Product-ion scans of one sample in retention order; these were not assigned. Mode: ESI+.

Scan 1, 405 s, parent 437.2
46.0 | 8 / 129.1 | 9 / 147.1 | 7 / 148.0 | 6 / 153.0 | 8 / 153.0 | 8 /
167.0 | 7 / 180.1 | 7 / 185.9 | 7 / 229.0 | 7 / 232.5 | 8 / 233.4 | 10 /
284.0 | 7 / 301.2 | 8 / 308.6 | 8 / 391.3 | 7 / 435.3 | 8 / 437.2 | 100

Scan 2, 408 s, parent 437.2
114.1 | 10 / 131.1 | 11 / 149.0 | 12 / 153.1 | 11 / 159.0 | 11 / 167.1 | 11 /
175.0 | 11 / 186.1 | 10 / 190.0 | 10 / 194.1 | 10 / 201.1 | 11 / 204.8 | 12 /
224.1 | 11 / 242.3 | 10 / 290.1 | 10 / 365.1 | 10 / 389.3 | 10 / 437.2 | 100

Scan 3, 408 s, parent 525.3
110.1 | 7 / 151.1 | 6 / 167.1 | 6 / 173.3 | 7 / 184.9 | 19 / 251.2 | 6 /
284.8 | 7 / 326.2 | 6 / 351.3 | 7 / 375.8 | 6 / 384.7 | 7 / 385.5 | 7 /
412.1 | 6 / 522.6 | 59 / 523.3 | 12 / 523.6 | 32 / 525.3 | 100 / 525.6 | 7

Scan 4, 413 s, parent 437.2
135.1 | 6 / 151.5 | 7 / 166.0 | 7 / 167.1 | 8 / 173.1 | 6 / 184.9 | 6 /
187.1 | 6 / 197.0 | 6 / 238.1 | 7 / 246.9 | 6 / 279.2 | 7 / 310.1 | 8 /
327.2 | 7 / 343.2 | 7 / 389.3 | 11 / 391.2 | 6 / 437.2 | 100 / 437.4 | 7

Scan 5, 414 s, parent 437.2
47.4 | 6 / 93.1 | 6 / 119.1 | 6 / 130.5 | 7 / 151.1 | 6 / 157.7 | 6 /
161.1 | 6 / 169.1 | 6 / 189.0 | 7 / 203.1 | 7 / 235.0 | 7 / 249.1 | 6 /
252.9 | 7 / 265.0 | 6 / 265.2 | 6 / 360.3 | 6 / 366.2 | 6 / 437.2 | 100

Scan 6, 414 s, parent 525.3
49.2 | 9 / 119.1 | 8 / 124.0 | 8 / 184.9 | 11 / 190.9 | 9 / 223.0 | 7 /
288.2 | 7 / 312.3 | 8 / 348.3 | 8 / 354.1 | 8 / 428.4 | 8 / 453.8 | 7 /
492.4 | 9 / 522.6 | 41 / 522.7 | 13 / 523.3 | 11 / 523.6 | 31 / 525.3 | 100

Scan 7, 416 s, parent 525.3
100.1 | 6 / 141.1 | 6 / 149.1 | 7 / 151.1 | 6 / 159.0 | 6 / 184.9 | 12 /
302.2 | 6 / 345.0 | 5 / 351.2 | 5 / 458.4 | 6 / 481.3 | 6 / 519.9 | 7 /
522.6 | 78 / 523.3 | 8 / 523.6 | 22 / 525.1 | 6 / 525.3 | 100 / 525.5 | 7

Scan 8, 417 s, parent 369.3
135.1 | 9 / 136.1 | 10 / 137.1 | 10 / 149.1 | 12 / 157.1 | 14 / 184.9 | 12 /
187.1 | 9 / 207.0 | 9 / 218.0 | 12 / 245.2 | 10 / 305.9 | 9 / 317.2 | 10 /
324.3 | 11 / 327.2 | 11 / 367.2 | 9 / 369.3 | 100 / 369.4 | 15 / 369.4 | 27

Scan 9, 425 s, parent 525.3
149.5 | 6 / 184.9 | 9 / 190.9 | 7 / 221.2 | 6 / 252.9 | 9 / 268.3 | 6 /
300.0 | 6 / 319.1 | 7 / 433.2 | 6 / 438.3 | 6 / 447.4 | 9 / 518.5 | 7 /
522.3 | 6 / 522.6 | 28 / 523.3 | 6 / 523.6 | 40 / 525.3 | 100 / 525.4 | 8

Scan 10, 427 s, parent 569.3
130.1 | 9 / 149.1 | 10 / 176.0 | 9 / 184.9 | 16 / 216.9 | 9 / 244.9 | 9 /
271.6 | 9 / 290.9 | 11 / 296.3 | 8 / 297.8 | 10 / 310.1 | 9 / 311.3 | 9 /
313.3 | 9 / 398.0 | 9 / 441.5 | 10 / 566.5 | 11 / 567.6 | 10 / 569.3 | 100

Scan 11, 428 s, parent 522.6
46.5 | 10 / 75.3 | 10 / 178.2 | 10 / 184.9 | 26 / 212.1 | 11 / 230.2 | 9 /
247.1 | 13 / 253.9 | 10 / 262.8 | 9 / 297.5 | 11 / 320.9 | 10 / 325.8 | 10 /
353.2 | 11 / 407.0 | 11 / 459.4 | 10 / 522.4 | 12 / 522.5 | 16 / 522.6 | 100

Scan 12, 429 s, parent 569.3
62.8 | 16 / 186.9 | 12 / 194.1 | 13 / 242.8 | 12 / 282.2 | 12 / 284.3 | 16 /
287.8 | 12 / 302.3 | 12 / 316.3 | 13 / 341.0 | 14 / 347.3 | 13 / 360.3 | 12 /
437.7 | 14 / 483.1 | 13 / 523.2 | 17 / 566.6 | 16 / 567.6 | 13 / 569.3 | 100

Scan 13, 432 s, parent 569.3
135.8 | 13 / 172.1 | 15 / 172.1 | 14 / 175.0 | 13 / 178.1 | 14 / 187.0 | 12 /
205.1 | 15 / 205.7 | 12 / 226.9 | 17 / 242.8 | 13 / 256.1 | 14 / 290.1 | 12 /
365.3 | 17 / 548.4 | 13 / 566.5 | 13 / 566.5 | 18 / 567.3 | 14 / 569.3 | 100

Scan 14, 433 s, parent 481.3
158.0 | 8 / 172.1 | 8 / 173.1 | 9 / 174.9 | 9 / 176.2 | 8 / 179.2 | 8 /
184.9 | 12 / 189.0 | 8 / 225.3 | 10 / 245.1 | 8 / 253.0 | 8 / 254.1 | 9 /
257.0 | 8 / 374.4 | 10 / 386.2 | 9 / 481.3 | 100 / 481.4 | 16 / 481.6 | 8

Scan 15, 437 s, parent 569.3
68.7 | 12 / 121.0 | 10 / 139.1 | 10 / 217.5 | 10 / 252.9 | 10 / 289.3 | 11 /
307.9 | 10 / 338.9 | 11 / 406.7 | 10 / 418.7 | 10 / 467.7 | 10 / 506.2 | 10 /
522.3 | 11 / 566.5 | 9 / 566.6 | 9 / 567.3 | 10 / 567.5 | 9 / 569.3 | 100

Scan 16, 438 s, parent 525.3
133.1 | 9 / 148.0 | 9 / 177.6 | 7 / 180.0 | 7 / 184.1 | 7 / 184.9 | 9 /
215.1 | 8 / 259.0 | 8 / 270.3 | 7 / 280.0 | 7 / 313.2 | 7 / 370.2 | 7 /
408.5 | 8 / 522.6 | 27 / 522.6 | 10 / 523.6 | 21 / 525.3 | 100 / 525.4 | 7

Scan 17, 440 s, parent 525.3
172.1 | 8 / 184.9 | 12 / 185.0 | 8 / 209.1 | 7 / 286.9 | 8 / 301.1 | 9 /
311.0 | 7 / 311.2 | 8 / 325.1 | 8 / 351.2 | 8 / 377.4 | 8 / 389.6 | 7 /
442.1 | 8 / 448.3 | 7 / 490.8 | 8 / 522.6 | 8 / 523.6 | 9 / 525.3 | 100

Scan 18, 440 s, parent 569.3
151.8 | 12 / 170.1 | 12 / 172.1 | 14 / 174.1 | 10 / 218.9 | 11 / 227.1 | 11 /
292.8 | 12 / 298.1 | 11 / 300.1 | 12 / 311.3 | 11 / 315.8 | 15 / 338.8 | 13 /
356.9 | 11 / 375.3 | 11 / 457.4 | 12 / 569.2 | 12 / 569.3 | 100 / 569.6 | 18

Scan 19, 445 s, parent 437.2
122.0 | 7 / 157.0 | 7 / 169.0 | 8 / 173.1 | 7 / 184.9 | 12 / 198.1 | 7 /
202.9 | 8 / 204.0 | 8 / 215.9 | 7 / 217.1 | 7 / 236.0 | 7 / 249.1 | 8 /
254.5 | 8 / 317.2 | 7 / 338.8 | 8 / 358.8 | 7 / 373.8 | 7 / 437.2 | 100

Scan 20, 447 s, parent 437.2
126.1 | 7 / 158.1 | 8 / 170.1 | 8 / 184.9 | 14 / 190.0 | 8 / 205.2 | 6 /
226.9 | 7 / 252.9 | 7 / 294.0 | 7 / 307.0 | 8 / 328.8 | 7 / 331.2 | 7 /
337.2 | 8 / 352.2 | 8 / 394.1 | 8 / 435.2 | 13 / 437.0 | 8 / 437.2 | 100

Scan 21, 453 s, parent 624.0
332.0 | 2 / 394.0 | 4 / 414.0 | 4 / 456.0 | 2 / 476.0 | 3 / 478.0 | 7 /
479.0 | 3 / 540.0 | 14 / 558.0 | 7 / 622.0 | 100 / 624.0 | 3

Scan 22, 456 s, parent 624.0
287.9 | 2 / 332.0 | 2 / 394.0 | 7 / 414.0 | 4 / 416.0 | 3 / 456.0 | 4 /
476.0 | 3 / 478.0 | 8 / 540.0 | 13 / 541.0 | 4 / 558.0 | 4 / 622.0 | 100 /
624.0 | 3

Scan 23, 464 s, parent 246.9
73.3 | 11 / 75.8 | 12 / 135.0 | 11 / 139.0 | 11 / 153.9 | 100 / 154.9 | 15 /
155.9 | 55 / 157.4 | 11 / 167.9 | 19 / 168.9 | 67 / 169.9 | 16 / 170.9 | 34 /
171.9 | 40 / 173.9 | 30 / 176.0 | 11 / 181.4 | 11 / 186.9 | 41 / 189.9 | 11

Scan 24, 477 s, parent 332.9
134.0 | 20 / 135.0 | 100 / 138.9 | 19 / 142.9 | 21 / 147.0 | 20 / 151.0 | 23 /
158.9 | 18 / 172.1 | 31 / 176.9 | 23 / 178.9 | 70 / 178.9 | 46 / 180.0 | 20 /
184.0 | 17 / 194.9 | 49 / 196.9 | 39 / 197.0 | 39 / 204.9 | 24 / 232.9 | 20

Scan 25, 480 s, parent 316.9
100.9 | 5 / 118.9 | 6 / 119.0 | 6 / 158.1 | 8 / 163.0 | 100 / 164.0 | 7 /
180.3 | 4 / 181.0 | 48 / 182.0 | 6 / 196.9 | 6 / 196.9 | 7 / 199.0 | 13 /
212.0 | 5 / 212.9 | 8 / 214.9 | 7 / 230.9 | 4 / 238.9 | 7 / 241.0 | 10

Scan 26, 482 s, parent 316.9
72.4 | 3 / 161.4 | 3 / 162.9 | 3 / 163.0 | 100 / 163.0 | 3 / 164.0 | 4 /
175.0 | 3 / 176.3 | 3 / 178.9 | 2 / 178.9 | 3 / 181.0 | 49 / 194.9 | 5 /
199.0 | 10 / 212.9 | 4 / 212.9 | 5 / 238.9 | 3 / 241.0 | 7 / 258.9 | 3

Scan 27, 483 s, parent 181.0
76.3 | 9 / 98.0 | 100 / 100.9 | 20 / 110.1 | 9 / 114.0 | 12 / 115.0 | 9 /
115.1 | 9 / 117.0 | 9 / 118.9 | 15 / 132.0 | 14 / 135.0 | 43 / 137.0 | 12 /
140.9 | 15 / 142.0 | 21 / 146.0 | 9 / 147.0 | 10 / 159.0 | 14 / 163.0 | 15

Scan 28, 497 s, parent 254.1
55.3 | 7 / 100.9 | 10 / 102.9 | 7 / 125.1 | 7 / 133.0 | 23 / 134.0 | 12 /
135.0 | 100 / 151.0 | 8 / 153.0 | 11 / 161.9 | 25 / 162.9 | 9 / 172.9 | 11 /
174.0 | 8 / 176.9 | 12 / 178.9 | 12 / 178.9 | 16 / 187.1 | 7 / 207.9 | 8

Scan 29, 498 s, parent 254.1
78.4 | 7 / 98.9 | 6 / 102.9 | 9 / 114.2 | 6 / 133.0 | 10 / 135.0 | 100 /
151.0 | 14 / 153.0 | 38 / 161.9 | 30 / 163.0 | 6 / 169.0 | 6 / 169.0 | 6 /
176.9 | 14 / 178.9 | 12 / 178.9 | 11 / 196.9 | 12 / 197.0 | 7 / 233.0 | 6

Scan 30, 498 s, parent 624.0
332.0 | 2 / 394.0 | 3 / 414.0 | 2 / 416.0 | 3 / 456.0 | 4 / 476.0 | 2 /
478.0 | 6 / 540.0 | 15 / 558.0 | 4 / 622.0 | 100

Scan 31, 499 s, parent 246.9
90.9 | 13 / 107.1 | 9 / 141.0 | 9 / 143.0 | 8 / 151.0 | 11 / 153.9 | 94 /
154.9 | 12 / 155.9 | 21 / 168.9 | 100 / 170.9 | 27 / 171.9 | 46 / 173.1 | 10 /
173.9 | 27 / 186.0 | 9 / 186.9 | 28 / 187.9 | 10 / 188.9 | 27 / 189.0 | 9

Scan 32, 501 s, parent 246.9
90.9 | 19 / 98.1 | 10 / 120.1 | 16 / 125.0 | 13 / 151.9 | 11 / 152.2 | 10 /
153.9 | 90 / 155.9 | 35 / 156.9 | 11 / 160.0 | 16 / 168.9 | 100 / 170.9 | 25 /
171.9 | 55 / 173.9 | 20 / 186.9 | 76 / 187.0 | 23 / 187.9 | 17 / 188.9 | 10

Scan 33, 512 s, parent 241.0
70.0 | 11 / 82.3 | 11 / 101.9 | 12 / 106.1 | 10 / 106.6 | 11 / 114.0 | 11 /
120.1 | 10 / 124.0 | 11 / 133.0 | 15 / 135.0 | 26 / 163.0 | 100 / 164.0 | 16 /
165.0 | 15 / 176.9 | 10 / 181.0 | 59 / 188.5 | 11 / 199.0 | 14 / 200.9 | 10

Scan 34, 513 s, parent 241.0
101.0 | 15 / 118.9 | 18 / 134.0 | 10 / 135.0 | 11 / 135.0 | 38 / 147.9 | 11 /
149.0 | 10 / 150.0 | 10 / 151.0 | 18 / 153.0 | 16 / 153.1 | 10 / 156.0 | 18 /
163.0 | 100 / 164.0 | 27 / 169.0 | 16 / 181.0 | 69 / 204.9 | 11 / 206.9 | 11

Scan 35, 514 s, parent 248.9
91.9 | 17 / 132.0 | 19 / 141.0 | 26 / 152.9 | 21 / 153.9 | 85 / 155.9 | 56 /
166.9 | 27 / 168.9 | 100 / 170.1 | 17 / 170.9 | 36 / 171.9 | 27 / 173.9 | 90 /
186.9 | 43 / 188.9 | 42 / 196.1 | 18 / 203.9 | 16 / 224.9 | 19 / 234.9 | 17

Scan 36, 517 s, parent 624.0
332.0 | 3 / 352.0 | 2 / 394.0 | 4 / 414.0 | 2 / 416.0 | 2 / 456.0 | 3 /
476.0 | 3 / 478.0 | 5 / 540.0 | 11 / 541.0 | 3 / 558.0 | 5 / 622.0 | 100

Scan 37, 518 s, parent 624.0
289.9 | 2 / 332.0 | 3 / 394.0 | 5 / 414.0 | 4 / 416.0 | 3 / 456.0 | 3 /
458.0 | 2 / 476.0 | 6 / 478.0 | 7 / 540.0 | 12 / 541.0 | 2 / 558.0 | 6 /
622.0 | 100 / 624.0 | 3

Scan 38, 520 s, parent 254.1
119.9 | 5 / 132.9 | 9 / 133.0 | 13 / 135.0 | 100 / 137.9 | 4 / 151.0 | 11 /
153.0 | 14 / 160.9 | 4 / 161.9 | 6 / 169.0 | 4 / 172.1 | 4 / 177.0 | 6 /
177.0 | 6 / 177.9 | 4 / 178.9 | 6 / 178.9 | 11 / 194.9 | 5 / 197.0 | 11

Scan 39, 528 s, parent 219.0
60.1 | 7 / 95.4 | 5 / 100.9 | 5 / 102.9 | 8 / 115.0 | 6 / 119.9 | 8 /
123.9 | 6 / 133.0 | 12 / 135.0 | 100 / 136.0 | 9 / 151.0 | 17 / 153.0 | 7 /
159.0 | 10 / 160.0 | 6 / 170.0 | 6 / 174.9 | 6 / 186.9 | 6 / 206.0 | 10

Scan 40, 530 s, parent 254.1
66.5 | 4 / 102.9 | 7 / 104.3 | 4 / 105.1 | 4 / 112.9 | 4 / 119.9 | 4 /
124.9 | 5 / 133.0 | 9 / 135.0 | 100 / 149.0 | 4 / 151.0 | 12 / 153.0 | 13 /
156.1 | 5 / 163.0 | 4 / 166.4 | 4 / 169.0 | 4 / 176.9 | 10 / 178.9 | 10

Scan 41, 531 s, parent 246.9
64.1 | 12 / 110.0 | 12 / 117.9 | 14 / 123.0 | 11 / 125.0 | 25 / 141.0 | 30 /
153.9 | 100 / 155.9 | 18 / 159.0 | 15 / 160.0 | 13 / 166.9 | 20 / 168.9 | 89 /
170.9 | 29 / 171.9 | 49 / 172.9 | 17 / 174.1 | 12 / 186.9 | 39 / 205.0 | 14

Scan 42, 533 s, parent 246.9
92.5 | 12 / 120.1 | 12 / 125.0 | 17 / 130.1 | 13 / 139.0 | 19 / 152.9 | 14 /
153.9 | 100 / 155.9 | 53 / 159.0 | 21 / 167.0 | 13 / 168.9 | 99 / 169.0 | 17 /
170.9 | 27 / 171.9 | 54 / 185.0 | 16 / 186.9 | 68 / 188.9 | 19 / 191.9 | 13

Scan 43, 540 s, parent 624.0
289.9 | 3 / 332.0 | 2 / 352.0 | 2 / 394.0 | 4 / 414.0 | 2 / 416.0 | 3 /
456.0 | 4 / 476.0 | 4 / 478.0 | 6 / 540.0 | 15 / 541.0 | 3 / 558.0 | 5 /
622.0 | 100 / 624.0 | 2

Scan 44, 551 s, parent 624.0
394.0 | 2 / 414.0 | 3 / 456.0 | 3 / 476.0 | 3 / 478.0 | 5 / 540.0 | 13 /
558.0 | 4 / 622.0 | 100 / 624.0 | 3

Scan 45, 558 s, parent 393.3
73.0 | 6 / 105.1 | 7 / 110.1 | 7 / 135.0 | 7 / 155.4 | 7 / 163.0 | 6 /
165.0 | 8 / 181.0 | 7 / 197.0 | 7 / 236.9 | 9 / 240.9 | 8 / 257.0 | 6 /
275.0 | 6 / 297.5 | 7 / 319.0 | 6 / 361.6 | 6 / 393.2 | 100 / 393.3 | 21

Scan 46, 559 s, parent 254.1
87.9 | 11 / 115.0 | 13 / 118.9 | 11 / 122.0 | 13 / 133.0 | 16 / 135.0 | 100 /
140.9 | 11 / 151.0 | 13 / 153.0 | 29 / 159.0 | 19 / 160.9 | 11 / 166.0 | 11 /
166.9 | 14 / 172.1 | 12 / 177.0 | 11 / 178.9 | 17 / 193.9 | 12 / 197.0 | 27

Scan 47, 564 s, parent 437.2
110.1 | 7 / 124.1 | 7 / 137.6 | 7 / 152.9 | 21 / 155.9 | 11 / 172.1 | 7 /
173.1 | 7 / 180.0 | 7 / 223.2 | 8 / 246.9 | 7 / 278.9 | 7 / 282.9 | 7 /
287.5 | 7 / 342.9 | 9 / 346.3 | 7 / 365.5 | 13 / 374.8 | 7 / 437.2 | 100

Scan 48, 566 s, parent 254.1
65.9 | 11 / 91.3 | 12 / 101.1 | 11 / 101.9 | 11 / 104.0 | 11 / 110.1 | 17 /
133.0 | 17 / 135.0 | 100 / 135.1 | 13 / 153.0 | 17 / 161.9 | 13 / 172.1 | 33 /
176.9 | 17 / 178.9 | 30 / 186.0 | 11 / 196.4 | 12 / 197.0 | 16 / 209.0 | 15

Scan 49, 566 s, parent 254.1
98.3 | 9 / 101.1 | 8 / 101.1 | 7 / 101.9 | 7 / 120.4 | 7 / 120.9 | 7 /
132.9 | 7 / 134.9 | 8 / 135.0 | 100 / 148.0 | 8 / 150.9 | 7 / 153.0 | 12 /
161.9 | 12 / 172.1 | 18 / 176.9 | 12 / 177.5 | 7 / 178.9 | 10 / 183.9 | 7

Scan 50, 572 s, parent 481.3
129.1 | 14 / 186.1 | 8 / 195.9 | 8 / 215.1 | 9 / 221.0 | 8 / 226.2 | 9 /
254.1 | 10 / 255.0 | 9 / 297.1 | 9 / 315.7 | 9 / 333.9 | 9 / 343.4 | 11 /
349.5 | 9 / 360.2 | 8 / 405.2 | 12 / 423.2 | 15 / 478.0 | 9 / 481.3 | 100

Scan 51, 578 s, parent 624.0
332.0 | 2 / 394.0 | 5 / 416.0 | 2 / 456.0 | 3 / 476.0 | 3 / 478.0 | 5 /
540.0 | 13 / 541.0 | 2 / 558.0 | 6 / 622.0 | 100 / 624.0 | 2

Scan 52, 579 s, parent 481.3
110.1 | 10 / 134.3 | 10 / 140.5 | 10 / 157.1 | 10 / 186.1 | 10 / 226.9 | 10 /
251.9 | 9 / 254.1 | 9 / 255.0 | 10 / 280.0 | 9 / 335.0 | 10 / 344.9 | 10 /
347.0 | 9 / 354.4 | 10 / 372.9 | 9 / 375.2 | 9 / 396.2 | 10 / 481.3 | 100

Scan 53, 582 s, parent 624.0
352.0 | 2 / 354.0 | 3 / 394.0 | 3 / 414.0 | 3 / 416.0 | 2 / 456.0 | 4 /
476.0 | 4 / 478.0 | 6 / 540.0 | 13 / 541.0 | 3 / 558.0 | 5 / 622.0 | 100 /
624.0 | 4

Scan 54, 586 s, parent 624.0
394.0 | 3 / 414.0 | 3 / 456.0 | 4 / 476.0 | 3 / 478.0 | 5 / 540.0 | 14 /
541.0 | 2 / 558.0 | 5 / 622.0 | 100 / 624.0 | 4

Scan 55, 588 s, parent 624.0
394.0 | 4 / 414.0 | 4 / 416.0 | 2 / 456.0 | 3 / 458.0 | 2 / 476.0 | 2 /
478.0 | 8 / 540.0 | 13 / 541.0 | 3 / 558.0 | 5 / 622.0 | 100 / 624.0 | 3

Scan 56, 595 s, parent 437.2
121.1 | 8 / 127.6 | 7 / 136.1 | 7 / 138.9 | 8 / 139.0 | 9 / 152.9 | 13 /
172.1 | 6 / 193.0 | 8 / 211.1 | 7 / 222.9 | 8 / 250.0 | 7 / 250.0 | 7 /
255.0 | 6 / 259.1 | 7 / 313.9 | 9 / 352.2 | 7 / 378.5 | 7 / 437.2 | 100

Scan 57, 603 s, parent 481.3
74.2 | 7 / 119.6 | 9 / 142.1 | 9 / 162.6 | 7 / 167.1 | 9 / 181.1 | 8 /
200.0 | 8 / 229.0 | 7 / 273.1 | 8 / 283.1 | 8 / 301.1 | 8 / 306.9 | 8 /
326.9 | 7 / 339.0 | 9 / 341.2 | 11 / 355.9 | 8 / 434.7 | 9 / 481.3 | 100

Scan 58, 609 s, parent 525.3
131.0 | 11 / 201.0 | 13 / 212.1 | 13 / 223.2 | 12 / 247.0 | 10 / 248.0 | 12 /
271.0 | 11 / 281.9 | 12 / 285.1 | 10 / 298.9 | 12 / 326.9 | 11 / 327.1 | 11 /
349.2 | 12 / 373.4 | 12 / 457.0 | 14 / 491.7 | 13 / 523.6 | 16 / 525.3 | 100

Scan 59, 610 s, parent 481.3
48.7 | 8 / 142.1 | 7 / 172.1 | 10 / 186.0 | 7 / 197.2 | 8 / 203.1 | 9 /
206.2 | 7 / 209.1 | 9 / 222.1 | 8 / 254.1 | 7 / 327.1 | 8 / 345.2 | 7 /
359.2 | 8 / 364.9 | 7 / 370.0 | 8 / 411.2 | 8 / 411.3 | 7 / 481.3 | 100

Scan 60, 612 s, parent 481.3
86.4 | 9 / 105.5 | 11 / 141.1 | 9 / 172.1 | 9 / 178.3 | 9 / 180.2 | 9 /
198.0 | 8 / 209.1 | 10 / 212.1 | 11 / 217.1 | 10 / 220.4 | 11 / 226.1 | 9 /
273.0 | 9 / 275.2 | 10 / 280.1 | 9 / 330.5 | 11 / 344.2 | 9 / 481.3 | 100

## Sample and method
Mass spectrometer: maXis
This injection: run type: blank
Project: Cave Bacteria Metabolic Profiling
Tags: Cave Bacteria
